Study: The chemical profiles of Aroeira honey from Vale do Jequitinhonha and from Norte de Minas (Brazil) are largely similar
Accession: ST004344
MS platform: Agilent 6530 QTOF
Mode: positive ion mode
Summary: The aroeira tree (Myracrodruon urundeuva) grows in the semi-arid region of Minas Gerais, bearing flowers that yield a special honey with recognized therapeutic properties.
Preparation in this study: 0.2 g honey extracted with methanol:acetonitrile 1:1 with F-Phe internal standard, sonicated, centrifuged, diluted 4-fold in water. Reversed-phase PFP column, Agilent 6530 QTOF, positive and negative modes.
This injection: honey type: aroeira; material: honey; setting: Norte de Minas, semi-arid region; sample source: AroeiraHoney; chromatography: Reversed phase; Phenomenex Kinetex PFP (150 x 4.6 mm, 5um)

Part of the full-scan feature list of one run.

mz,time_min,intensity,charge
130.066,11.41,2.3e3,-
246.044,11.41,2.1e3,-
150.120,11.41,1.8e3,-
108.057,11.41,1.8e3,-
231.067,11.41,1.5e3,-
441.297,11.41,1.5e3,-
367.143,11.41,1.5e3,-
331.105,11.41,1.4e3,-
293.173,11.41,1.3e3,-
163.007,11.41,1.3e3,-
223.064,11.41,1.3e3,-
299.164,11.41,1.2e3,-
111.012,11.41,1.2e3,-
271.117,11.41,1.1e3,-
394.299,11.41,1.1e3,-
225.019,11.41,1.1e3,-
211.033,11.42,3.0e3,-
262.016,11.42,2.9e3,-
123.116,11.42,1.9e3,-
111.087,11.42,1.5e3,-
239.129,11.42,1.3e3,-
429.159,11.42,1.3e3,-
262.977,11.42,1.1e3,-
425.213,11.42,1.1e3,-
193.120,11.42,2.6e3,-
245.110,11.42,1.8e3,-
303.147,11.42,1.5e3,-
186.148,11.42,1.5e3,-
403.191,11.42,1.4e3,-
325.272,11.42,1.3e3,-
287.150,11.42,1.2e3,-
487.217,11.42,1.2e3,-
245.080,11.42,1.2e3,-
105.034,11.42,1.2e3,-
488.274,11.43,2.1e3,-
264.122,11.43,1.8e3,-
135.117,11.43,1.6e3,-
123.118,11.43,1.5e3,-
137.061,11.43,1.3e3,-
174.091,11.43,1.3e3,-
